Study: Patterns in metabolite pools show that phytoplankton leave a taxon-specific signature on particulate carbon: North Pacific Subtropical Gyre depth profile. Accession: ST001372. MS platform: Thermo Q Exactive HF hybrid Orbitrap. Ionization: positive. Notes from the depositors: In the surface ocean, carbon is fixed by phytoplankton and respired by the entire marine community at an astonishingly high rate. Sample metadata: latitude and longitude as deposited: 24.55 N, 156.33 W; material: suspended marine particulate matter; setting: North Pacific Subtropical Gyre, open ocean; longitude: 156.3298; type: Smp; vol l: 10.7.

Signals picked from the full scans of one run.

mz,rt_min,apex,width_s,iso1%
262.050,3.35,1.5e5,7,-
192.062,3.35,1.3e5,1,-
124.044,3.35,1.2e5,1,-
154.098,3.35,1.2e5,150,-
152.039,3.35,1.2e5,1,-
151.098,3.35,1.1e5,30,-
218.975,3.35,1.1e5,1,-
153.114,3.35,1.0e5,47,-
169.109,3.35,1.0e5,15,-
114.103,3.35,9.7e4,9,-
169.046,3.35,9.1e4,2,-
166.098,3.35,7.9e4,151,-
129.020,3.35,7.5e4,4,-
152.082,3.35,5.9e4,157,-
96.056,3.35,4.8e4,151,-
118.035,3.35,4.8e4,2,-
123.092,3.35,4.6e4,151,-
178.109,3.35,4.5e4,62,-
313.129,3.36,4.9e4,5,-
109.029,3.37,5.0e5,1,-
113.108,3.37,3.4e5,154,-
129.055,3.37,1.7e5,1,-
183.124,3.37,1.1e5,146,-
144.077,3.37,1.1e5,167,-
95.061,3.37,1.2e5,158,-
206.141,3.37,4.6e4,61,-
352.187,3.38,6.3e4,5,-
185.104,3.38,4.3e4,117,-
130.098,3.38,1.7e5,149,-
130.134,3.38,1.1e5,170,-
131.045,3.38,8.5e4,148,-
163.098,3.38,7.8e4,118,-
141.114,3.38,7.0e4,161,-
185.140,3.38,6.5e4,133,-
132.113,3.38,4.2e4,123,-
163.039,3.40,4.1e5,7,10
115.051,3.40,2.8e5,171,-
433.030,3.40,2.2e5,46,29
322.177,3.40,5.4e4,4,-
214.115,3.40,4.6e4,4,-
139.098,3.40,2.6e5,168,-
358.209,3.40,5.9e4,5,-
169.145,3.42,1.5e5,142,-
171.124,3.42,4.8e4,61,-
142.061,3.42,6.6e4,167,-
110.522,3.43,9.3e4,5,-
130.967,3.46,9.8e4,187,-
366.203,3.46,7.8e4,6,-
330.239,3.46,5.1e4,6,-
373.245,3.46,4.9e4,6,-
113.024,3.47,3.0e5,1,-
136.062,3.47,5.4e5,2,-
136.062,3.50,4.5e5,4,-
167.129,3.50,2.2e5,157,-
152.118,3.50,1.4e5,154,-
181.109,3.50,1.1e5,160,-
140.118,3.50,9.4e4,128,-
112.095,3.50,8.9e4,168,-
167.093,3.50,4.8e4,69,-
332.218,3.51,9.4e4,5,-
110.522,3.52,9.2e4,4,-
326.181,3.53,4.4e4,5,-
333.550,3.53,8.8e4,5,55
297.127,3.53,8.7e4,4,-
331.137,3.53,6.6e4,4,-
418.553,3.54,6.5e4,5,-
113.024,3.56,6.0e5,1,-
123.056,3.56,4.2e5,1,-
109.029,3.56,4.2e5,1,-
141.047,3.56,3.5e5,1,14
145.050,3.56,2.9e5,1,-
129.055,3.56,2.1e5,2,-
110.061,3.56,1.9e5,1,-
138.066,3.56,1.8e5,190,-
124.040,3.56,1.7e5,1,-
115.039,3.56,1.5e5,1,-
126.055,3.56,1.1e5,1,-
97.065,3.56,7.4e4,20,-
118.069,3.56,4.9e4,4,-
137.071,3.56,4.3e4,67,-
214.115,3.56,4.3e4,16,-
302.208,3.59,8.3e4,5,-
97.065,3.59,5.5e4,1,-
273.168,3.60,5.4e4,8,-
346.234,3.60,4.9e4,5,-
99.092,3.60,2.7e5,156,-
138.103,3.60,2.1e5,159,-
163.039,3.60,1.7e5,4,-
316.224,3.61,1.0e5,7,19
279.171,3.61,6.5e4,5,-
216.097,3.61,1.1e5,42,-
432.281,3.61,9.8e4,4,-
415.254,3.61,4.9e4,4,-
374.229,3.61,4.3e4,6,-
437.236,3.62,4.4e4,3,-
110.522,3.63,1.1e5,9,-
158.962,3.63,3.8e5,258,-
423.225,3.64,4.9e4,5,-
204.196,3.65,2.6e5,4,11
273.116,3.66,1.1e5,4,-
206.045,3.67,1.0e5,4,-
336.192,3.67,5.5e4,5,-
152.036,3.67,5.3e5,1,-
182.033,3.67,4.9e5,1,-
141.007,3.67,4.7e5,1,-
118.087,3.67,4.1e5,1,-
110.009,3.67,3.4e5,1,-
100.025,3.67,2.8e5,1,-
236.072,3.67,2.7e5,1,-
159.017,3.67,2.6e5,1,-
184.030,3.67,2.2e5,2,-
164.921,3.67,2.2e5,1,-
192.062,3.67,1.8e5,1,-
262.050,3.67,1.8e5,4,-
143.004,3.67,1.5e5,2,-
132.102,3.67,1.5e5,1,-
165.068,3.67,1.4e5,2,-
130.017,3.67,1.0e5,2,-
144.102,3.67,9.1e4,2,-
169.046,3.67,6.8e4,2,-
405.174,3.67,4.8e4,4,-
389.142,3.68,4.4e4,4,-
241.105,3.69,1.1e5,3,-
118.069,3.70,4.4e4,6,-
421.205,3.71,3.4e5,4,17
285.205,3.71,4.7e4,4,-
165.114,3.72,1.8e5,141,-
416.250,3.72,2.8e5,3,17
399.223,3.72,1.7e5,3,18
110.072,3.72,1.4e5,112,-
444.281,3.72,1.1e5,4,26
335.170,3.75,2.3e5,3,16
173.081,3.75,8.2e4,4,-
141.047,3.75,4.4e5,1,-
279.171,3.75,4.3e5,4,16
370.208,3.75,3.2e5,3,15
217.107,3.75,3.0e5,3,12
127.051,3.75,2.8e5,3,-
111.045,3.75,2.5e5,1,-
239.089,3.75,2.5e5,4,11
398.239,3.75,2.0e5,3,17
145.050,3.75,1.9e5,1,-
109.029,3.75,1.5e5,1,-
363.535,3.75,1.3e5,4,47
126.055,3.75,1.3e5,1,-
129.055,3.75,1.2e5,1,-
115.039,3.75,1.1e5,1,-
260.186,3.75,5.7e4,4,-
331.137,3.75,5.6e4,3,-
423.164,3.75,4.4e4,6,-
326.182,3.75,4.3e4,2,-
353.217,3.76,4.9e4,4,64
111.045,3.80,2.3e5,1,-
109.029,3.80,2.0e5,1,-
145.050,3.80,1.8e5,1,-
97.065,3.80,5.6e4,58,-
180.073,3.82,2.8e5,24,-
142.052,3.82,4.9e4,9,-
492.778,3.82,4.8e4,4,-
343.137,3.84,1.2e5,4,18
435.185,3.84,5.8e4,3,-
366.213,3.84,4.6e4,4,-
324.181,3.85,5.3e4,3,-
366.203,3.85,4.2e4,5,-
375.163,3.85,2.8e5,3,14
370.208,3.85,1.2e5,3,15
335.171,3.85,1.2e5,3,-
398.239,3.85,8.1e4,3,-
329.150,3.86,1.7e5,4,17
589.285,3.86,6.8e4,3,62
231.123,3.87,5.0e4,4,-
124.042,3.88,2.5e5,9,-
118.069,3.90,4.9e4,4,-
316.224,3.90,4.9e4,4,-
544.958,3.92,1.5e5,3,86
183.078,3.92,6.6e4,4,-
521.787,3.92,4.6e4,3,56
152.017,3.92,4.3e4,13,-
146.060,3.93,1.6e5,4,-
413.232,3.97,4.5e4,3,74
350.218,3.97,2.3e5,3,18
287.149,3.97,2.1e5,3,16
327.142,3.97,9.5e4,3,-
162.055,3.98,5.8e4,4,-
113.024,4.00,2.7e5,1,-
111.045,4.00,2.2e5,1,-
109.029,4.00,1.4e5,1,-
145.050,4.00,1.2e5,3,-
115.039,4.00,7.0e4,2,-
129.055,4.00,6.4e4,2,-
141.047,4.00,1.3e5,3,-
320.171,4.01,2.0e5,3,15
342.153,4.01,1.7e5,3,18
329.150,4.05,1.3e5,3,18
304.166,4.06,1.0e5,4,-
120.081,4.06,4.4e4,6,-
113.024,4.07,2.8e5,2,-
111.045,4.07,1.6e5,2,-
143.034,4.07,7.9e4,1,-
350.218,4.08,1.5e5,4,18
287.149,4.08,1.4e5,4,14
327.142,4.08,5.5e4,4,-
494.214,4.09,6.1e4,3,-
94.046,4.11,4.6e5,3,-
111.021,4.11,4.3e5,19,-
124.044,4.11,9.0e4,3,-
184.986,4.11,5.0e4,3,-
172.957,4.11,6.0e5,8,3
124.042,4.11,2.9e5,3,-
156.991,4.11,1.9e5,19,-
182.033,4.11,1.4e5,3,-
111.969,4.11,1.0e5,166,-
95.045,4.11,8.6e4,3,-
141.984,4.11,6.5e4,7,-
94.546,4.11,6.3e4,3,-
99.014,4.11,4.5e4,1,-
244.958,4.11,4.3e4,2,-
476.308,4.13,4.8e4,3,-
118.069,4.13,4.6e4,4,-
328.721,4.13,6.1e4,3,39
343.137,4.14,1.2e5,3,-
349.171,4.14,4.6e4,3,-
279.171,4.14,4.5e5,3,16
416.721,4.16,5.8e4,3,38
126.972,4.17,7.0e4,11,-
320.724,4.19,1.4e5,3,38
141.047,4.21,2.4e5,2,-
111.045,4.21,2.2e5,1,-
109.029,4.21,1.5e5,1,-
145.050,4.21,1.4e5,2,-
129.055,4.21,8.5e4,1,-
461.566,4.21,7.1e4,3,79
126.055,4.21,6.8e4,2,-
115.039,4.21,6.8e4,1,-
394.234,4.21,6.5e4,3,-
146.981,4.21,6.3e4,4,-
144.982,4.21,1.5e5,5,-
405.136,4.23,1.9e5,3,13
384.162,4.24,1.2e5,2,20
382.150,4.24,1.1e5,3,-
377.146,4.24,1.0e5,3,-
252.081,4.24,9.3e4,3,21
443.250,4.24,6.1e5,3,18
488.308,4.24,3.9e5,3,23
299.168,4.24,9.5e4,4,17
231.567,4.24,6.4e4,3,-
241.102,4.25,4.6e4,3,-
332.693,4.26,5.3e4,3,-
153.055,4.27,6.4e4,4,-
214.064,4.28,5.1e4,12,-
214.116,4.28,4.4e4,15,-
187.127,4.29,7.7e4,14,-
188.564,4.29,8.5e4,104,-
216.097,4.30,9.9e4,27,-
458.244,4.31,5.4e4,4,50
111.045,4.33,2.0e5,1,-
109.029,4.33,1.2e5,1,-
128.043,4.33,6.1e4,3,-
398.239,4.33,5.5e4,3,-
370.208,4.33,1.9e5,3,16
375.163,4.33,9.2e4,3,-
479.211,4.33,6.8e4,3,-
371.132,4.33,6.6e4,3,-
474.256,4.33,6.3e4,3,-
394.208,4.33,5.1e4,3,-
113.024,4.37,2.4e5,1,-
145.050,4.37,1.1e5,1,-
143.034,4.37,8.7e4,2,-
115.039,4.37,7.3e4,1,-
129.055,4.37,6.4e4,1,-
231.117,4.37,5.2e4,3,-
456.245,4.37,4.4e4,4,-
428.214,4.38,1.1e5,4,18
433.169,4.38,1.0e5,6,20
496.223,4.38,9.1e4,3,55
344.255,4.40,6.2e4,4,-
447.185,4.42,1.2e5,3,22
390.912,4.43,4.6e4,3,60
260.129,4.44,2.6e5,3,16
348.156,4.47,1.1e5,3,20
285.131,4.48,5.9e4,3,-
288.182,4.48,4.8e4,4,-
263.149,4.49,4.8e4,3,-
109.029,4.51,4.7e5,2,-
145.050,4.51,4.4e5,2,-
111.045,4.51,4.4e5,1,-
115.039,4.51,3.3e5,2,-
129.055,4.51,3.0e5,2,-
99.045,4.51,2.7e5,2,-
141.047,4.51,2.6e5,3,-
126.055,4.51,1.5e5,2,-
110.061,4.51,1.2e5,2,-
168.066,4.51,9.4e4,2,-
125.024,4.51,8.8e4,2,-
112.040,4.51,6.7e4,2,-
606.315,4.51,6.5e4,3,-
394.220,4.51,6.5e4,3,39
153.055,4.51,6.0e4,3,-
141.055,4.51,5.4e4,2,-
456.164,4.53,1.9e5,2,18
422.239,4.53,1.5e5,4,28
143.040,4.53,1.4e5,300,-
359.171,4.53,1.1e5,3,20
252.665,4.53,4.9e4,3,29
301.129,4.53,4.4e4,4,-
111.021,4.57,2.3e5,10,-
372.724,4.57,4.9e4,2,-
115.039,4.58,6.2e5,1,-
145.050,4.58,6.0e5,1,-
141.047,4.58,4.5e5,1,13
113.024,4.58,4.4e5,1,-
123.056,4.58,3.3e5,1,-
143.034,4.58,2.4e5,2,-
113.060,4.58,2.3e5,1,-
126.055,4.58,2.0e5,1,-
130.087,4.58,1.9e5,1,-
110.061,4.58,1.7e5,1,-
151.097,4.58,1.6e5,1,-
124.040,4.58,1.6e5,1,-
96.045,4.58,1.5e5,1,-
141.055,4.58,1.2e5,2,-
125.024,4.58,1.2e5,1,-
112.076,4.58,8.7e4,1,-
112.040,4.58,8.5e4,2,-
128.071,4.58,8.2e4,1,-
101.060,4.58,8.1e4,1,-
97.029,4.58,6.3e4,1,-
125.060,4.58,5.7e4,1,-
143.071,4.58,5.6e4,2,-
132.102,4.58,4.9e4,1,-
155.070,4.58,4.5e4,2,-
177.055,4.58,4.3e4,3,-
90.527,4.58,2.2e5,255,-
180.054,4.58,1.6e5,3,14
303.144,4.58,1.1e5,3,-
364.197,4.59,8.2e4,3,-
382.208,4.59,6.0e4,3,-
99.532,4.59,5.3e4,30,-
381.138,4.59,4.6e4,3,-
401.179,4.60,1.5e5,3,18
396.223,4.60,9.1e4,3,30
361.186,4.60,6.6e4,3,-
424.255,4.60,4.4e4,3,-
344.255,4.61,6.9e4,7,-
345.152,4.63,1.5e5,3,14
340.197,4.63,1.2e5,3,12
342.524,4.63,5.1e4,4,65
366.203,4.64,6.4e4,3,28
447.247,4.65,1.3e5,3,43
240.123,4.66,4.6e4,3,-
336.192,4.67,7.0e4,4,21
488.271,4.70,1.6e5,3,21
234.093,4.70,1.1e5,3,23
403.730,4.70,1.0e5,3,43
493.227,4.70,9.1e4,3,17
467.180,4.70,5.1e4,3,-
369.141,4.70,4.5e4,2,-
313.184,4.70,4.5e4,3,-
471.245,4.71,4.4e4,4,36
390.249,4.72,6.4e4,3,-
350.208,4.74,6.0e4,6,-
364.224,4.74,4.5e4,3,-
197.118,4.74,2.5e5,3,10
439.249,4.74,8.4e4,3,42
111.021,4.75,2.1e5,2,-
313.126,4.75,5.0e4,3,-
485.724,4.76,8.9e4,3,54
364.233,4.76,4.5e4,3,-
322.211,4.78,4.6e4,3,-
389.857,4.80,1.6e5,3,54
127.039,4.82,5.8e5,2,-
141.047,4.82,2.5e5,2,-
113.024,4.82,1.5e5,2,-
145.050,4.82,1.2e5,2,-
134.072,4.82,8.2e4,3,-
126.055,4.82,5.7e4,2,-
143.034,4.82,5.4e4,2,-
115.039,4.82,5.1e4,2,-
442.229,4.84,1.8e5,3,26
447.185,4.84,1.7e5,3,20
407.192,4.84,7.4e4,3,18
482.261,4.84,5.3e4,4,-
470.261,4.84,5.3e4,3,-
419.192,4.84,4.6e4,9,-
332.706,4.84,4.2e4,3,33
295.179,4.84,1.3e5,3,25
336.192,4.84,4.9e4,3,-
485.239,4.86,7.0e4,3,50
260.223,4.87,1.2e5,4,13
135.096,4.87,7.5e4,2,-
134.090,4.88,1.1e5,2,-
180.094,4.90,1.2e5,2,-
442.229,4.91,9.0e4,3,-
182.109,4.91,4.6e5,5,8
317.075,4.91,7.0e4,5,-
301.103,4.91,5.9e4,5,-
133.084,4.92,4.2e5,5,-
151.055,4.92,2.7e5,5,15
318.182,4.92,9.9e4,3,17
171.568,4.93,1.7e5,5,11
